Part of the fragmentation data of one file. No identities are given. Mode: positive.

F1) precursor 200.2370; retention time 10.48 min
{200.2407, 100};
{200.2385, 53};
{116.1456, 10};
{116.1439, 2};
{114.1295, 1};
{116.1473, 1};
{114.1261, 1}

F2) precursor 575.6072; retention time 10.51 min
{270.3191, 100};
{271.3256, 12}

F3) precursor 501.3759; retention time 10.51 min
{501.3764, 100};
{501.3800, 77};
{501.3729, 19};
{115.9652, 5};
{459.1674, 4};
{102.1285, 4};
{431.3870, 3};
{420.1767, 3};
{269.2186, 2};
{437.1400, 2};
{420.1929, 1}

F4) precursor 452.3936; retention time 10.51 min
{435.3709, 100};
{435.3676, 53};
{435.3742, 48};
{435.3775, 44};
{436.3738, 35};
{436.3771, 33};
{239.1547, 24};
{239.1523, 23};
{436.3804, 11};
{133.0888, 11};
{177.1147, 9};
{329.3090, 7};
{133.0906, 7};
{239.1498, 7};
{452.3965, 7};
{436.3672, 6};
{452.3897, 6};
{240.1602, 5}

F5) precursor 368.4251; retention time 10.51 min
{368.4290, 100};
{368.4259, 94};
{368.4320, 43};
{368.4229, 21}

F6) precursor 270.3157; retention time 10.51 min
{270.3191, 100};
{270.3165, 43};
{186.2216, 1};
{254.2514, 1};
{186.2259, 1};
{102.1285, 1};
{114.1295, 1};
{114.1329, 1}

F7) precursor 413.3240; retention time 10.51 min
{413.3279, 100};
{413.3247, 86};
{413.3215, 32};
{371.1639, 3};
{371.1761, 3};
{211.2077, 2};
{337.1060, 2};
{271.1590, 2};
{265.1606, 1};
{338.2094, 1};
{371.2004, 1};
{345.2789, 1};
{380.3535, 1};
{103.9556, 1}

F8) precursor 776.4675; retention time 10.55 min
{105.0703, 100};
{105.0719, 86};
{105.0735, 40};
{776.4745, 31};
{133.0888, 30};
{105.0752, 25};
{776.4702, 25};
{776.4657, 23};
{407.2973, 21};
{115.0769, 19};
{95.0868, 19};
{102.0710, 18};
{759.4483, 17};
{107.0869, 17};
{101.0613, 16};
{151.1151, 16};
{776.4569, 16};
{177.1231, 13}

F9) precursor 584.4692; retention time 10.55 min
{584.4761, 100};
{217.1232, 42};
{567.4483, 41};
{371.2278, 34};
{217.1186, 32};
{568.4538, 29};
{117.0911, 27};
{133.0888, 22};
{217.1279, 20};
{131.9736, 19};
{567.4445, 19};
{133.0870, 19};
{131.0910, 18};
{161.0583, 18};
{97.1006, 18};
{584.4647, 17};
{567.4520, 16};
{371.2339, 16}

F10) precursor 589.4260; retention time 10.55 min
{589.4340, 100};
{589.4302, 41};
{263.1676, 40};
{103.0376, 23};
{207.1055, 20};
{207.1100, 19};
{219.1398, 19};
{417.2116, 17};
{186.0858, 16};
{589.4186, 16};
{127.0765, 16};
{341.1627, 16};
{427.3071, 16};
{359.1788, 15};
{556.3642, 15};
{335.2632, 15};
{510.4079, 15};
{520.1396, 15}

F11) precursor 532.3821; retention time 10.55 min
{436.3837, 100};
{435.3742, 96};
{435.3709, 61};
{452.3998, 61};
{532.3853, 54};
{435.3577, 50};
{532.3889, 49};
{436.3705, 48};
{435.3775, 42};
{453.3179, 39};
{435.3808, 38};
{177.1147, 36};
{322.0995, 33};
{147.0823, 32};
{286.2852, 32};
{404.2351, 31};
{97.1022, 30};
{179.1055, 30}

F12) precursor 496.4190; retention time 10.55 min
{283.1761, 100};
{283.1787, 81};
{496.4243, 61};
{479.3979, 58};
{496.4208, 52};
{283.1734, 49};
{133.0851, 40};
{397.1904, 35};
{443.3103, 32};
{496.4173, 31};
{231.1942, 28};
{479.4048, 26};
{457.3069, 25};
{284.1848, 24};
{414.1797, 23};
{378.2022, 23};
{479.4152, 23};
{145.0901, 22}

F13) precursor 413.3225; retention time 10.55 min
{413.3247, 100};
{413.3279, 71};
{261.2203, 2};
{124.1207, 2};
{394.3454, 2};
{376.1276, 1};
{372.1662, 1};
{373.1668, 1}

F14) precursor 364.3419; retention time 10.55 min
{347.3168, 100};
{151.0976, 46};
{151.1015, 46};
{107.0722, 43};
{133.0870, 32};
{285.2914, 24};
{348.3217, 19};
{252.1894, 19};
{97.1038, 18};
{197.2244, 15};
{348.3365, 14};
{349.3223, 12};
{152.1035, 11};
{169.1987, 11};
{130.1590, 8}

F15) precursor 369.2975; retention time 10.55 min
{369.3030, 100};
{369.3000, 85};
{369.2939, 45};
{369.2970, 23};
{328.2088, 7}

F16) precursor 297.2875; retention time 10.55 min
{256.2712, 100};
{107.0869, 76};
{253.2546, 70};
{170.1662, 48};
{147.1187, 43};
{257.2791, 30}

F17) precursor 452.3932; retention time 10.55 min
{435.3709, 100};
{435.3742, 93};
{133.0888, 60};
{113.1339, 26};
{133.0924, 23};
{127.0765, 22};
{152.1016, 21};
{239.1474, 18};
{142.1679, 18};
{437.3713, 16};
{97.1022, 16};
{133.0870, 15};
{240.1602, 15};
{436.3705, 14};
{435.3775, 14};
{435.3676, 14};
{349.2809, 14};
{391.3510, 13}

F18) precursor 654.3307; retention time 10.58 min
{637.3093, 100};
{638.3149, 55};
{637.3052, 53};
{637.3132, 41};
{638.3110, 30};
{638.3070, 26};
{638.3229, 21};
{637.2973, 20};
{271.3229, 16};
{582.2471, 16};
{325.2723, 14};
{638.2910, 13};
{270.3139, 12};
{148.1267, 11};
{239.0521, 11};
{270.3191, 10};
{639.7891, 9};
{396.3909, 9}

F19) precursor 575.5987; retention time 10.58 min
{270.3191, 100};
{270.3165, 46};
{270.3243, 21};
{270.3217, 13}

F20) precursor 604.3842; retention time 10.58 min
{604.3868, 100};
{177.1294, 55};
{263.1676, 47};
{219.1421, 34};
{531.2919, 33};
{475.2377, 27};
{163.0782, 26};
{207.1123, 18};
{178.1361, 13};
{531.3138, 12};
{264.1940, 12};
{477.2413, 11};
{265.1709, 10};
{121.0693, 9};
{313.1634, 9};
{230.1526, 9};
{491.1185, 9};
{207.1009, 8}

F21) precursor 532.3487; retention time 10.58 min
{435.3742, 100};
{435.3709, 91};
{452.3998, 47};
{435.3676, 28};
{452.3965, 25};
{436.3738, 20};
{436.3771, 18};
{452.4032, 17};
{452.3931, 16};
{435.3775, 14};
{453.4020, 11};
{436.3804, 10};
{436.3705, 8};
{453.3986, 7};
{124.9920, 6};
{125.9939, 6};
{329.3090, 5};
{177.1105, 5}

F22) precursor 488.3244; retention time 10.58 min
{391.3448, 100};
{391.3417, 53};
{391.3479, 47};
{392.3458, 10};
{195.1284, 8};
{392.3489, 8};
{105.0687, 7};
{393.3512, 7};
{392.3521, 6};
{408.3696, 6};
{408.3664, 6};
{177.1126, 5};
{133.0924, 5};
{164.0523, 5};
{392.3427, 5};
{420.2480, 5};
{442.1931, 4};
{383.1570, 4}

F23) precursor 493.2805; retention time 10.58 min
{413.3247, 100};
{413.3279, 58};
{413.3215, 43};
{414.3277, 28};
{414.3245, 15};
{414.3309, 14};
{413.3312, 14};
{413.3472, 12};
{137.1371, 9};
{414.2923, 9};
{493.2851, 7};
{414.3341, 6};
{130.1590, 6};
{416.0407, 6};
{195.1284, 5};
{415.4511, 4}

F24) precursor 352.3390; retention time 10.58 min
{311.3204, 100};
{329.3262, 53};
{329.3234, 45};
{312.3166, 38};
{127.0979, 28};
{225.2049, 27};
{99.0663, 25};
{127.0961, 24};
{284.2780, 23};
{111.1192, 21};
{227.2204, 21};
{311.3120, 20};
{101.0803, 20};
{311.3288, 17};
{311.3427, 12};
{352.3354, 4}

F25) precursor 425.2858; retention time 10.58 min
{425.2907, 100};
{367.1894, 44};
{338.2094, 26};
{239.2378, 22};
{268.1747, 20};
{385.1795, 18};
{367.1864, 17};
{409.3730, 16};
{385.1578, 16};
{367.1924, 15};
{367.1985, 13};
{391.3479, 9};
{267.2336, 5}

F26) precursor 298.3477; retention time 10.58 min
{298.3509, 100};
{298.3481, 39};
{298.3454, 24};
{221.2290, 20};
{280.2346, 15};
{131.1109, 12};
{220.2125, 11};
{100.1151, 11};
{243.2139, 11};
{186.2281, 10};
{106.0754, 10};
{263.2393, 10};
{95.0514, 10};
{237.2232, 9};
{210.2236, 8};
{251.2367, 8};
{111.0809, 5};
{186.2238, 2}

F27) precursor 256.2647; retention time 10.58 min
{256.2662, 100};
{256.2636, 50};
{100.0787, 15};
{102.0949, 8};
{102.0918, 7}

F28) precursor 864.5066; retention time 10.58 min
{105.0703, 100};
{133.0870, 66};
{105.0719, 42};
{200.2407, 33};
{503.1791, 33};
{679.4120, 27};
{113.0650, 24};
{347.1902, 24};
{448.2817, 24};
{173.1185, 23};
{185.0826, 20};
{767.5043, 19};
{864.5159, 17};
{731.3240, 15};
{847.5063, 13};
{133.0906, 11};
{826.2628, 11}

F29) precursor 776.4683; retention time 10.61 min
{105.0703, 100};
{336.8739, 39};
{105.0687, 39};
{415.2353, 33};
{105.0719, 31};
{105.0768, 27};
{133.0906, 27};
{738.0617, 26};
{475.2859, 25};
{776.4745, 20};
{776.4789, 14};
{457.3508, 13};
{721.8762, 6};
{776.4702, 5}

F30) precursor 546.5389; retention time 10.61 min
{546.5415, 100};
{280.2638, 22};
{546.5452, 21};
{546.5378, 20};
{546.5341, 15};
{226.1901, 11};
{541.1611, 4}

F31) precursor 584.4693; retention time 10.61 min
{584.4761, 100};
{371.2278, 74};
{584.4684, 62};
{567.4370, 54};
{217.1232, 48};
{371.2309, 47};
{313.2668, 44};
{138.0454, 44};
{584.4723, 40};
{162.0667, 38};
{584.4647, 37};
{111.0476, 36};
{441.3030, 36};
{285.1500, 34};
{185.0826, 34};
{567.4520, 32};
{569.3660, 32};
{371.2370, 31}

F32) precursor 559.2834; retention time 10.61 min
{559.2866, 100};
{133.0870, 60};
{202.0786, 56};
{462.2133, 49};
{142.9415, 39};
{164.0159, 38};
{482.4163, 38};
{205.8634, 37};
{557.4457, 34};
{365.2721, 26};
{509.2411, 23};
{142.9396, 9}

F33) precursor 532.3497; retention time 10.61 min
{435.3709, 100};
{452.3998, 29};
{436.3738, 26};
{435.3742, 20};
{452.3965, 17};
{436.3804, 11};
{452.4032, 8};
{452.3931, 7};
{437.3812, 6};
{437.3779, 5};
{453.4087, 5};
{453.3986, 4};
{453.4121, 4};
{241.2635, 4};
{239.1523, 4};
{111.1192, 3};
{516.3300, 3};
{151.0995, 3}

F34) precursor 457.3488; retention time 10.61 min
{457.3508, 100};
{457.3542, 90};
{457.3474, 49};
{121.0658, 6};
{361.3354, 5};
{333.2321, 4};
{385.2385, 4};
{395.1805, 4};
{225.2262, 3};
{455.3422, 3};
{368.1591, 3};
{423.3116, 3};
{181.0544, 3};
{95.0884, 2};
{96.9683, 2};
{438.3600, 2};
{365.1453, 2};
{315.1773, 2}

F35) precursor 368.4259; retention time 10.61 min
{368.4290, 100};
{368.4259, 85};
{368.4229, 21};
{324.3325, 5}

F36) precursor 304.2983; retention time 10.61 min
{304.3006, 100};
{304.2951, 44};
{127.1549, 15};
{212.2402, 12};
{212.2425, 10}

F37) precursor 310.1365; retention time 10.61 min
{267.9471, 100};
{277.1297, 76};
{121.1040, 57};
{247.1730, 53}

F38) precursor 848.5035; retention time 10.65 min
{105.0719, 100};
{105.0703, 57};
{105.0687, 43};
{133.0888, 43};
{147.0804, 35};
{226.1283, 35};
{177.1168, 33};
{147.0823, 29};
{131.0892, 29};
{848.5141, 28};
{129.0705, 27};
{105.0752, 26};
{848.5049, 24};
{133.0906, 23};
{131.0873, 23};
{225.1314, 22};
{848.5095, 22};
{175.0994, 21}

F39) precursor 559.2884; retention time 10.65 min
{559.2903, 100};
{559.2941, 69};
{559.2866, 13};
{98.0341, 12};
{107.0084, 10};
{316.1852, 9};
{387.2012, 9};
{106.0786, 9};
{543.3579, 8};
{385.2571, 8};
{333.2062, 7};
{167.0228, 7};
{143.9389, 7};
{277.2165, 7};
{129.0759, 6};
{480.4053, 6};
{497.3296, 5};
{479.1039, 4}

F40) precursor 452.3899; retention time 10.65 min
{435.3709, 100};
{239.1498, 40};
{239.1523, 31};
{435.3775, 29};
{435.3643, 27};
{239.1547, 20};
{435.3742, 20};
{436.3837, 20};
{239.1474, 18};
{156.1824, 16};
{435.3610, 16};
{240.1602, 16};
{113.9759, 14};
{392.1643, 14};
{285.2861, 14};
{435.3972, 13};
{436.3804, 13};
{131.0693, 13}

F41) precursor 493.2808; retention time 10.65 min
{413.3215, 100};
{413.3247, 75};
{413.3279, 50};
{413.3312, 30};
{172.0079, 22};
{413.3376, 22};
{414.3341, 18};
{103.1323, 18};
{257.1574, 17};
{366.1545, 17};
{414.3309, 16};
{419.2573, 14};
{413.3183, 13};
{414.2409, 12};
{415.3351, 11};
{473.0939, 9};
{451.1436, 8};
{414.3213, 7}

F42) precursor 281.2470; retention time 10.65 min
{106.0656, 100};
{211.1366, 48};
{134.0988, 47};
{221.2314, 46};
{95.0837, 40};
{134.0934, 37};
{183.1763, 35};
{106.0689, 32};
{238.2563, 28};
{238.2587, 28};
{133.0997, 26};
{134.0604, 6}

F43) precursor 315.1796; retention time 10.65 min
{315.1801, 100};
{105.0331, 53};
{156.9872, 49};
{149.0571, 45};
{97.9903, 37};
{226.0760, 30};
{269.9815, 30};
{103.0408, 27};
{191.0965, 25};
{140.9196, 23};
{252.9655, 22};
{204.8398, 21};
{315.1829, 19};
{122.8774, 17};
{254.8414, 17};
{278.1724, 17};
{105.0314, 14};
{219.1398, 9}

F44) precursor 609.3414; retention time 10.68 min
{609.3424, 100};
{609.3463, 72};
{609.3347, 50};
{609.3385, 49};
{609.3502, 26};
{595.3649, 5};
{607.4130, 4};
{371.1639, 4};
{586.9888, 3};
{363.1821, 3};
{519.3615, 3};
{590.3743, 2};
{544.2681, 2};
{569.2453, 1};
{607.3819, 1}

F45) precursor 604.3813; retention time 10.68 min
{604.3868, 100};
{177.1294, 52};
{207.1032, 30};
{263.1676, 28};
{121.0658, 28};
{531.2956, 23};
{163.0782, 17};
{264.1657, 16};
{264.1734, 11};
{531.3029, 10};
{532.2977, 10};
{227.1275, 10};
{531.2737, 9};
{121.0571, 9};
{587.3564, 9};
{108.0900, 8};
{177.1126, 8};
{475.2274, 8}

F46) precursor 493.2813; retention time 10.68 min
{413.3279, 100};
{413.3247, 35};
{413.3312, 35};
{414.3309, 20};
{414.3374, 18};
{413.3183, 15};
{102.0934, 15};
{447.1081, 10};
{414.3245, 10};
{493.2816, 8};
{417.2342, 8};
{475.3583, 8};
{171.9229, 7};
{233.0770, 7};
{415.3255, 6};
{285.1847, 6};
{454.0348, 6};
{130.1626, 6}

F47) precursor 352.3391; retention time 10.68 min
{329.3262, 100};
{352.3443, 91};
{311.3120, 90};
{329.3205, 83};
{311.3204, 73};
{127.0943, 62};
{311.3148, 54};
{352.3354, 53};
{352.3414, 34};
{97.1022, 33};
{169.1884, 31};
{227.2204, 30};
{144.1286, 29};
{312.3194, 29};
{301.2978, 27};
{313.3256, 25};
{175.1537, 23};
{312.3250, 23}

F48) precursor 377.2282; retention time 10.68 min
{156.1409, 100};
{156.1389, 52};
{156.1429, 44};
{295.1984, 42};
{100.0756, 38};
{295.2011, 36};
{182.1618, 36};
{156.1369, 35};
{219.2146, 31};
{167.1106, 30};
{133.1034, 29};
{109.1028, 25};
{295.1957, 22};
{295.2038, 22};
{294.1703, 19}

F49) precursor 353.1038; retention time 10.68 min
{353.1071, 100};
{144.0432, 69};
{244.8629, 64};
{264.8031, 60};
{182.9390, 57};
{208.9265, 56};
{271.8490, 55};
{201.8742, 53};
{101.9704, 47};
{99.9791, 45};
{126.9714, 39};
{130.9444, 38};
{100.0771, 37};
{293.8397, 34};
{314.8828, 27};
{297.8570, 15};
{115.0125, 9}

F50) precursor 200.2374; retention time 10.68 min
{200.2407, 100};
{200.2385, 93};
{116.1456, 5};
{116.1422, 2};
{116.1439, 1}

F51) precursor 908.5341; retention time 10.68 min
{105.0719, 100};
{106.0754, 78};
{908.5436, 72};
{133.0888, 69};
{105.0703, 67};
{177.1168, 64};
{106.0738, 61};
{141.0941, 56};
{549.3195, 43};
{855.4977, 36};
{889.6188, 36};
{159.1049, 27};
{891.5334, 26};
{179.1309, 22};
{891.5429, 22};
{682.4760, 21};
{893.4407, 18};
{855.2111, 8}

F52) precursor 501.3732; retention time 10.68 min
{420.1897, 100};
{420.1961, 87};
{382.1740, 76};
{379.1678, 74};
{456.2160, 63};
{95.0868, 50};
{379.1586, 42};
{438.2045, 37};
{383.1601, 35};
{382.1709, 34};
{383.1755, 32};
{421.1880, 32};
{379.1925, 31};
{380.1593, 30};
{424.1867, 28};
{379.1648, 22};
{400.1848, 22};
{380.1686, 22}

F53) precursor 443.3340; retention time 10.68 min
{136.9244, 100};
{443.3369, 68};
{443.3336, 42};
{347.3168, 34};
{361.1792, 31};
{136.9263, 30};
{443.3403, 29};
{361.1672, 26};
{379.1986, 21};
{401.2414, 20};
{361.1732, 20};
{361.1702, 19};
{285.1526, 19};
{341.2152, 18};
{363.1791, 17};
{379.1771, 17};
{136.9226, 16};
{407.2782, 16}

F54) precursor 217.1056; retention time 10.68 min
{217.1069, 100};
{135.9259, 45};
{217.1046, 44};
{176.9570, 33};
{137.0983, 32};
{129.0544, 31};
{133.9324, 28};
{135.9277, 23};
{170.9773, 17};
{217.1093, 16}

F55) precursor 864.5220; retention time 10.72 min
{864.5159, 100};
{105.0703, 77};
{105.0719, 70};
{864.5345, 68};
{864.5252, 47};
{173.1372, 46};
{121.0623, 46};
{133.0870, 39};
{551.2842, 38};
{513.2787, 26};
{425.2223, 24};
{373.2248, 23};
{639.3774, 21};
{766.5284, 21};
{862.6119, 21};
{773.5051, 19};
{864.5206, 19};
{819.5175, 17}

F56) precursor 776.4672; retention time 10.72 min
{776.4745, 100};
{105.0703, 98};
{105.0719, 74};
{133.0870, 60};
{133.0888, 48};
{592.3842, 46};
{776.4702, 46};
{106.0754, 41};
{105.0735, 37};
{166.0968, 33};
{131.0873, 31};
{133.0851, 31};
{776.4657, 30};
{121.0640, 29};
{101.0597, 25};
{477.2896, 24};
{739.4276, 24};
{760.4415, 24}

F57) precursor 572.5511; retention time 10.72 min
{572.5529, 100};
{572.5718, 19};
{572.4734, 13};
{572.5113, 11};
{572.0652, 2}

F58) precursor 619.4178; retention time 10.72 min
{540.4518, 100};
{540.4481, 62};
{541.4589, 34};
{133.0833, 28};
{133.0906, 28};
{540.4407, 28};
{133.0888, 27};
{541.4515, 24};
{157.0882, 19};
{540.4445, 19};
{540.4554, 18};
{540.4297, 16};
{501.3800, 15};
{199.0997, 14};
{455.3389, 14};
{217.1279, 13};
{524.4228, 12};
{173.1330, 11}

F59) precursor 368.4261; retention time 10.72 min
{368.4290, 100};
{368.4259, 99};
{368.4320, 57};
{368.4229, 35};
{368.4350, 24};
{368.2621, 2}

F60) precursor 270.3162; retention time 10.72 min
{270.3191, 100};
{270.3165, 92};
{186.2238, 5};
{186.2259, 3};
{186.2216, 2};
{187.2257, 1}

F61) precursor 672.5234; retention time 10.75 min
{672.5302, 100};
{672.5138, 51};
{397.2219, 51};
{672.5220, 47};
{460.2822, 39};
{415.2321, 35};
{415.2385, 31};
{125.1015, 28};
{416.2309, 27};
{655.4970, 27};
{123.0824, 27};
{293.2089, 27};
{427.2287, 27};
{394.2042, 26};
{598.3994, 26};
{467.3474, 25};
{373.2309, 25};
{103.0392, 24}

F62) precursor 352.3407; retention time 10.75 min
{99.0632, 100};
{311.3204, 53};
{99.0663, 42};
{311.3176, 35};
{260.2532, 35};
{227.2323, 34};
{99.0648, 30};
{241.2316, 29};
{312.3222, 29};
{107.0853, 27};
{283.2904, 27};
{143.1267, 25};
{352.3384, 25};
{352.3414, 25};
{311.3120, 23};
{185.1707, 22};
{99.0616, 21};
{311.3148, 19}

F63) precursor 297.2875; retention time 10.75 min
{186.2238, 100};
{256.2636, 79};
{130.1608, 71};
{280.2664, 68};
{182.1575, 66};
{130.1644, 61};
{256.2662, 54};
{254.2892, 52};
{99.0443, 49};
{257.2715, 49};
{107.0885, 48};
{256.2687, 43};
{255.2906, 33}

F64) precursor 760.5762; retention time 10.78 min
{760.5810, 100};
{429.2399, 39};
{103.0392, 37};
{225.1622, 35};
{283.2638, 34};
{331.1124, 34};
{758.5732, 31};
{133.0888, 30};
{760.5723, 30};
{744.5457, 26};
{283.2665, 25};
{167.0840, 24};
{327.2133, 24};
{760.5767, 23};
{206.1106, 22};
{760.5854, 19};
{758.5689, 16};
{715.4454, 16}

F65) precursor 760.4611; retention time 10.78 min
{760.4633, 100};
{760.4590, 53};
{133.0870, 34};
{760.4720, 32};
{760.4677, 31};
{121.0658, 22};
{106.0738, 19};
{105.0719, 17};
{760.4547, 17};
{704.0407, 16};
{393.2603, 15};
{149.0996, 15};
{147.0804, 15};
{131.0873, 14};
{121.0640, 14};
{603.3383, 13};
{129.0939, 13};
{105.0752, 12}

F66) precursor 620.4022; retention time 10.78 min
{540.4481, 100};
{540.4518, 89};
{541.4552, 28};
{541.4515, 15};
{540.4554, 14};
{133.0888, 12};
{541.4589, 12};
{523.4244, 11};
{523.4208, 8};
{541.4405, 8};
{133.0906, 7};
{133.0870, 7};
{541.4478, 5};
{542.4558, 5};
{541.4662, 5};
{523.4280, 4};
{99.1183, 4};
{524.4264, 4}

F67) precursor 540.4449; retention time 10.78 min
{540.4518, 100};
{523.4208, 64};
{327.2047, 31};
{177.1147, 31};
{524.4228, 27};
{265.1709, 26};
{285.2807, 18};
{523.4317, 17};
{480.3845, 12};
{521.5028, 12};
{438.2079, 9}

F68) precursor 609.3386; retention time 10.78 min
{609.3424, 100};
{609.3502, 41};
{609.3463, 31};
{609.3541, 26};
{609.3385, 16};
{609.3737, 8};
{608.3442, 5}

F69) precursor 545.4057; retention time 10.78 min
{545.4042, 100};
{545.4079, 66};
{545.4005, 32};
{545.4116, 25};
{313.2808, 21};
{344.2284, 19};
{385.1733, 17};
{543.1959, 16};
{371.2491, 15};
{530.3817, 14};
{398.3029, 12};
{431.1245, 12};
{98.9185, 6};
{513.2000, 6};
{453.1497, 5}

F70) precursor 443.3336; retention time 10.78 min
{443.3369, 100};
{443.3336, 58};
{361.1732, 53};
{443.3303, 45};
{136.9244, 40};
{361.1762, 38};
{347.3050, 28};
{379.1863, 26};
{345.2378, 24};
{361.1371, 24};
{379.1832, 23};
{136.9189, 20};
{424.3495, 20};
{133.0870, 19};
{136.9207, 19};
{315.1829, 19};
{401.1464, 18};
{427.3202, 18}

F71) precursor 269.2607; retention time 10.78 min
{186.2238, 100};
{186.2259, 61};
{228.2410, 52};
{269.2627, 33}

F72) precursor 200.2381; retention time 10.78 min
{200.2385, 100};
{116.1439, 6};
{116.1473, 5};
{114.1295, 2};
{117.1492, 1}

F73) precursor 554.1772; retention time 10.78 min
{371.1030, 100};
{372.1022, 23};
{223.0662, 23};
{355.0726, 16};
{297.0857, 11};
{373.1057, 8};
{373.0996, 8};
{225.0460, 7};
{207.0350, 6};
{355.0667, 5};
{281.0553, 5};
{445.1222, 5};
{429.0860, 4};
{149.0475, 4};
{207.0395, 3};
{147.0689, 3};
{225.0697, 3};
{225.0603, 2}

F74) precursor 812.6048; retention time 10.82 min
{101.0613, 100};
{173.1206, 21};
{812.6106, 13};
{102.0646, 9};
{245.1771, 8};
{795.5827, 8};
{812.6016, 5};
{795.5917, 4};
{317.2342, 4};
{796.5904, 3};
{174.1221, 3}

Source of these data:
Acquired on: timsTOF fleX
Method: timsTOF fleX
Run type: blank
Title: TIMSCONVERT Raw Data LC-TIMS-MS/MS MALDI-TIMS-qTOF-DD MAALDI-TIMS-qTOF-IMS
Repository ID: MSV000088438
